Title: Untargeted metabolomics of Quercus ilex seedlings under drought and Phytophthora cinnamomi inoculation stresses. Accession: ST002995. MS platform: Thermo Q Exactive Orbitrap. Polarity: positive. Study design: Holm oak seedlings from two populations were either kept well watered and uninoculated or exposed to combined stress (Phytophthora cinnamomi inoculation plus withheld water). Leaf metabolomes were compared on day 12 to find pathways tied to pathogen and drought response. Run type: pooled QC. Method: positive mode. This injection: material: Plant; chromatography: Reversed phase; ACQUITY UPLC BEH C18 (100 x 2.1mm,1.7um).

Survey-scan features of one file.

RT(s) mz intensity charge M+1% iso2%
560 316.2242 2.2e6 - - -
560 351.2863 7.6e6 1 22 -
560 293.2833 1.1e6 - - -
562 391.2446 6.2e6 1 23 -
562 318.3149 3.0e6 - - -
562 289.1768 1.8e6 - - -
562 249.1843 1.5e6 - - -
562 351.2517 9.3e5 - - -
563 313.2131 3.8e6 - - -
563 301.2133 1.3e6 - - -
563 296.2579 1.1e6 - - -
564 289.1534 4.1e6 - - -
564 292.2242 9.3e5 - - -
564 267.1714 1.6e6 - - -
566 125.9860 8.8e6 - - -
566 318.2398 6.7e6 1 20 -
566 317.1144 2.0e6 - - -
566 316.2241 1.9e6 - - -
566 291.2289 1.7e6 - - -
566 265.1769 9.4e5 - - -
566 294.2410 8.8e5 - - -
566 338.2316 8.3e5 - - -
567 305.2106 8.7e6 - - -
567 278.2474 1.8e6 1 19 -
568 351.0986 7.2e6 1 19 -
568 228.2681 4.1e6 - - -
568 397.0950 1.3e6 - - -
569 296.2580 1.4e6 - - -
570 281.1719 4.6e6 1 14 -
570 613.2762 3.4e6 1 35 -
570 310.2003 2.0e6 - - -
570 337.2343 1.8e6 - - -
570 259.1898 1.5e6 - - -
570 316.2242 1.1e6 - - -
570 379.1596 9.8e5 - - -
570 379.0829 9.4e5 - - -
570 195.0651 8.7e5 - - -
570 437.1146 8.6e5 - - -
571 338.2316 5.3e6 1 18 -
571 310.2346 4.0e6 1 21 -
571 369.1277 3.7e6 1 20 -
571 395.1371 2.9e6 - - -
571 324.2161 2.6e6 1 23 -
571 121.0281 2.4e6 - - -
571 288.2530 2.1e6 - - -
571 347.1330 1.3e6 - - -
571 75.2840 1.2e6 - - -
571 350.2535 1.0e6 - - -
571 381.0835 9.5e5 - - -
571 479.2602 9.5e5 - - -
571 225.0906 9.3e5 - - -
571 347.1963 9.0e5 - - -
571 352.2476 8.7e5 - - -
572 316.2838 1.9e6 - - -
572 273.1830 1.0e6 - - -
572 315.1925 4.9e6 1 19 -
574 162.9912 2.8e6 - - -
574 374.3257 1.4e6 - - -
575 383.2032 3.4e6 - - -
575 295.1665 1.8e6 - - -
576 280.2629 3.4e6 - - -
576 497.3593 1.9e6 - - -
576 333.1729 1.3e6 - - -
576 93.0544 1.3e6 - - -
576 293.1716 1.2e6 - - -
576 91.0542 3.0e6 - - -
576 91.0525 1.6e6 - - -
576 339.1897 1.3e6 - - -
576 405.2385 9.1e5 - - -
576 393.2603 8.3e5 - - -
577 293.2085 2.9e6 1 20 -
577 285.2417 9.7e5 - - -
580 398.2141 1.4e6 - - -
580 657.3747 1.0e6 - - -
581 296.2580 2.8e6 1 17 -
581 431.2548 2.5e6 - - -
582 647.3391 3.2e6 1 41 10
582 324.2143 2.8e6 - - -
582 235.1664 1.4e6 - - -
582 172.1328 9.4e5 - - -
583 365.2655 2.1e6 - - -
583 401.2422 1.7e6 - - -
584 336.2293 1.0e6 - - -
584 280.2630 6.1e6 1 20 -
584 310.2371 3.4e6 - - -
584 290.2321 2.3e6 - - -
584 411.0929 2.2e6 1 30 19
584 231.1586 2.0e6 - - -
584 495.3436 1.3e6 1 29 -
584 318.2996 1.1e6 - - -
584 107.0489 9.4e5 - - -
585 311.1258 1.8e6 - - -
585 311.1612 1.8e6 - - -
586 269.2082 6.6e6 - - -
586 361.2341 1.2e6 - - -
587 224.0558 2.8e6 - - -
588 199.1689 2.9e6 - - -
588 111.1166 1.7e6 - - -
588 503.2606 1.5e6 - - -
588 304.2477 1.3e6 - - -
588 295.2246 1.3e6 1 18 -
588 441.3333 1.1e6 - - -
588 431.2548 8.6e5 - - -
588 353.3019 8.4e5 - - -
588 313.2344 3.1e6 1 17 -
588 453.3332 9.6e5 - - -
589 324.2141 4.1e6 - - -
589 317.2081 1.8e6 1 23 -
589 172.1328 1.3e6 - - -
589 194.1152 1.0e6 - - -
590 497.3593 5.3e6 1 31 -
590 319.2238 3.6e6 1 21 -
590 315.1561 3.0e6 1 21 -
590 357.2605 2.2e6 - - -
590 279.2314 2.2e6 - - -
591 284.3307 5.5e6 - - -
591 401.2866 1.8e6 - - -
592 297.2032 6.1e6 - - -
592 287.2212 3.1e6 - - -
592 269.2082 2.2e6 - - -
592 445.3128 1.3e6 - - -
592 395.2760 2.3e6 - - -
592 298.3463 1.4e6 - - -
592 489.3389 9.3e5 - - -
593 425.2138 5.8e6 1 21 -
593 647.3391 2.7e6 1 45 -
593 499.3751 2.1e6 - - -
593 351.2863 9.5e5 - - -
593 403.2320 9.2e5 - - -
594 361.2342 9.5e5 - - -
595 371.3260 2.0e6 - - -
595 335.2571 1.8e6 - - -
596 405.2603 1.3e6 - - -
596 335.2186 1.3e6 - - -
596 449.2864 1.3e6 - - -
596 279.1926 8.6e5 - - -
596 322.2711 3.6e6 - - -
596 286.3099 1.3e6 - - -
596 282.2787 9.0e5 - - -
597 242.2837 1.9e6 - - -
597 355.3675 1.2e6 - - -
598 107.0489 7.0e6 - - -
598 345.1820 4.5e6 - - -
598 195.1014 3.8e6 - - -
598 251.1638 3.0e6 - - -
599 499.3754 1.3e6 1 34 -
600 397.2917 6.3e6 1 20 -
600 591.2705 5.1e6 1 40 -
600 278.6387 3.2e6 - - -
600 298.2736 2.8e6 - - -
600 104.1067 2.7e6 - - -
600 280.2630 2.4e6 - - -
600 336.2294 1.0e6 - - -
600 518.3231 5.7e6 - - -
600 540.3050 2.9e6 - - -
600 249.1820 1.8e6 - - -
600 350.2295 1.4e6 - - -
600 515.3198 9.4e5 - - -
601 281.2470 7.5e6 - - -
601 299.2576 3.8e6 - - -
601 319.2238 1.6e6 1 21 -
601 337.2044 1.5e6 - - -
601 263.2365 1.1e6 - - -
601 392.3125 9.0e5 - - -
602 307.2602 2.8e6 1 22 -
603 228.2318 3.5e6 - - -
603 250.2136 2.5e6 - - -
604 194.1147 3.5e6 - - -
604 274.2136 3.0e6 - - -
604 252.2317 1.1e6 1 21 -
604 532.3472 5.0e6 - - -
604 497.3100 3.5e6 - - -
604 553.2764 3.1e6 - - -
604 335.2573 2.5e6 - - -
604 261.2209 1.6e6 - - -
604 307.2239 1.1e6 - - -
605 363.2863 8.5e6 - - -
605 262.2137 2.9e6 - - -
605 240.2317 2.1e6 - - -
605 493.3282 1.2e6 1 32 -
606 518.3233 7.9e6 - - -
606 104.1067 7.7e6 - - -
606 540.3056 4.3e6 1 25 -
606 278.6388 3.9e6 - - -
606 371.1620 1.9e6 1 23 -
606 483.3801 1.8e6 - - -
607 476.2763 2.6e6 - - -
607 333.2758 1.3e6 - - -
608 293.2083 9.6e5 - - -
608 465.3331 8.3e5 - - -
609 481.3647 9.8e5 1 40 -
610 345.2395 6.6e6 - - -
610 532.3472 5.1e6 - - -
610 701.3709 4.6e6 - - -
610 305.2449 2.4e6 1 20 -
610 473.3619 2.2e6 1 28 -
610 485.1118 1.6e6 1 33 -
610 455.3512 1.4e6 - - -
610 423.2733 1.1e6 1 27 -
610 335.2567 9.7e5 - - -
